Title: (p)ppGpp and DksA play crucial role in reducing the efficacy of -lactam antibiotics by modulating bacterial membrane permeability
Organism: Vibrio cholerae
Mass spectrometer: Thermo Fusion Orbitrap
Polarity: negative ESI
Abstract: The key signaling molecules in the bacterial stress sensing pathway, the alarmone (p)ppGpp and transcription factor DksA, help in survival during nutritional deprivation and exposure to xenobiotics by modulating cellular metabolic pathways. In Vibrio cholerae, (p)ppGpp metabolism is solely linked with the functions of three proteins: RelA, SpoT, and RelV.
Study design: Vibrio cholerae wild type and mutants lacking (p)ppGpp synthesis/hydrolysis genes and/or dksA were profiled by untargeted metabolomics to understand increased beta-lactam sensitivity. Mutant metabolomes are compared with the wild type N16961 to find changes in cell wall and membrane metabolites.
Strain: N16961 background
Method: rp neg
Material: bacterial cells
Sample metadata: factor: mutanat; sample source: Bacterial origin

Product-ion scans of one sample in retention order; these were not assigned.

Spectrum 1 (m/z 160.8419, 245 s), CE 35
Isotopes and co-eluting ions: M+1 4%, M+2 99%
m/z (Th);rel. int.
52.9141;24
77.0755;28
104.9859;41
132.9803;40
158.0123;29
160.8417;100

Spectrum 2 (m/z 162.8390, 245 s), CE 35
m/z (Th);rel. int.
57.9732;24
61.9880;24
103.1312;24
118.9923;22
162.8388;100

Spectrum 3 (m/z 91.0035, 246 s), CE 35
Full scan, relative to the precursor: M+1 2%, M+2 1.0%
m/z (Th);rel. int.
50.8544;84
51.7736;90
54.4461;88
58.1087;85
72.2962;82
86.8651;100

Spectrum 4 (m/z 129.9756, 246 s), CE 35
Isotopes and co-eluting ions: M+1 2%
m/z (Th);rel. int.
61.9881;100

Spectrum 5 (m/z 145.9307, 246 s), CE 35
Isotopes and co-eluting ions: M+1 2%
m/z (Th);rel. int.
57.2878;28
61.9879;100
66.1359;33
68.8428;27
71.2461;28
92.9886;30
101.7839;27
111.7987;28
116.3327;31

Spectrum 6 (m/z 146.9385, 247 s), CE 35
m/z (Th);rel. int.
61.9881;100

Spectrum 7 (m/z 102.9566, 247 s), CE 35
m/z (Th);rel. int.
51.0490;87
53.8979;100
56.4282;82
57.2264;84
59.9391;97
60.7037;93
67.1250;96

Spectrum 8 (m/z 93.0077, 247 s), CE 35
m/z (Th);rel. int.
64.6619;93
65.4250;100
69.1488;98
69.9081;86
72.9415;96
80.0029;87

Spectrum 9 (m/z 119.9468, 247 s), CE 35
m/z (Th);rel. int.
58.4385;10
61.5877;9
61.9881;100
62.6104;9
70.1562;9
101.0985;10
116.7667;8

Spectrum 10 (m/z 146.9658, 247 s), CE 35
m/z (Th);rel. int.
61.9881;100

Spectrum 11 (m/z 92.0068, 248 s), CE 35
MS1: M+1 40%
m/z (Th);rel. int.
58.4703;100
58.7536;92
59.5450;85
61.5042;85
65.0655;86

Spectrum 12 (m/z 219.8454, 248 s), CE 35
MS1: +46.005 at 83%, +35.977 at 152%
m/z (Th);rel. int.
57.3776;60
68.5836;59
89.9256;68
107.7163;56
134.3728;57
137.3894;51
149.0534;56
154.3088;54
173.5430;100
211.9282;53

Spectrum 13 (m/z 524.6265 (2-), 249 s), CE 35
m/z (Th);rel. int.
74.7446;15
78.9587;68
96.9690;19
111.0195;16
128.0347;26
158.9248;20
189.0879;54
272.9562;15
402.9943;42
524.6257;100

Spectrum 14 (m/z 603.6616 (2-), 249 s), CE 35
m/z (Th);rel. int.
78.9587;36
111.0195;11
158.9252;19
173.5550;22
176.9358;8
272.9568;12
323.0275;9
384.9843;18
402.9953;30
603.6606;100

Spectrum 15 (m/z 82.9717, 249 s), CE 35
m/z (Th);rel. int.
61.4266;97
73.3967;94
79.5700;100

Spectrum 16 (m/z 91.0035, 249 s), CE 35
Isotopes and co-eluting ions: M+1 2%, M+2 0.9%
m/z (Th);rel. int.
53.0157;90
60.4368;100
70.7596;97
79.5776;99

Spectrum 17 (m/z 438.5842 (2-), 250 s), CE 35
m/z (Th);rel. int.
78.9588;100
111.0197;28
128.0349;62
158.9250;43
160.0610;18
272.9565;24
289.1040;22
323.0278;23
402.9926;61
438.5844;84

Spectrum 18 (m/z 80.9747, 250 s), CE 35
m/z (Th);rel. int.
50.0047;84
54.9424;79
54.9885;82
56.0140;78
57.0025;100
65.8878;75
65.9764;79
66.9455;75
70.9494;83
78.9931;89

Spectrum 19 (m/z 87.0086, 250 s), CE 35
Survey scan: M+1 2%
m/z (Th);rel. int.
51.7188;58
52.3074;64
65.7191;54
66.8445;54
71.9435;64
72.6235;72
76.8802;59
78.2500;63
84.2815;62
87.0084;100

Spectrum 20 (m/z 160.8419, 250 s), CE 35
m/z (Th);rel. int.
70.9838;32
87.9993;29
122.1345;36
125.9835;34
160.8416;100

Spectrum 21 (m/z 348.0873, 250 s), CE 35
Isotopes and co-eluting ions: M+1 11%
m/z (Th);rel. int.
54.9703;94
60.9680;83
93.0786;84
167.2041;100
171.9396;89

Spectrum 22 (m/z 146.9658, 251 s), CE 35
m/z (Th);rel. int.
61.9881;100

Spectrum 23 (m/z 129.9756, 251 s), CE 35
m/z (Th);rel. int.
61.9881;100

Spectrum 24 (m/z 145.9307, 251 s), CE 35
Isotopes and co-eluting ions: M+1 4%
m/z (Th);rel. int.
61.9880;100
90.8666;27
106.9700;25
126.1384;27

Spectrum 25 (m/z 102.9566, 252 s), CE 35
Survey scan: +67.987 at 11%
m/z (Th);rel. int.
60.7542;84
65.1864;100
69.5809;87
70.8079;77
75.5716;80
81.9453;90
81.9909;82
88.6104;95

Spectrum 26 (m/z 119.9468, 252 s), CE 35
m/z (Th);rel. int.
50.0537;10
61.9881;100
80.0740;9
90.0888;8

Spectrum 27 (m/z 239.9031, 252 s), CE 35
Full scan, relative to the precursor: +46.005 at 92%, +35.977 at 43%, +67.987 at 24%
m/z (Th);rel. int.
57.9744;76
64.8992;100
71.0689;76
82.9809;85
85.1124;82
173.1668;77
182.9875;86

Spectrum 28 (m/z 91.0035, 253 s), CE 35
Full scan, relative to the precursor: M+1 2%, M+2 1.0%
m/z (Th);rel. int.
51.1053;80
59.5674;97
68.1496;93
86.0678;100

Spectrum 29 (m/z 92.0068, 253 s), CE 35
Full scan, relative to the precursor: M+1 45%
m/z (Th);rel. int.
51.2932;100
52.2366;94
61.7681;81
82.1620;96
82.7820;80
83.0931;88

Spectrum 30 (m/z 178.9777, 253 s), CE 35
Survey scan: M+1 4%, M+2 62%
m/z (Th);rel. int.
50.0330;17
60.9792;14
69.9787;14
90.9979;99
107.9950;14
134.9878;100
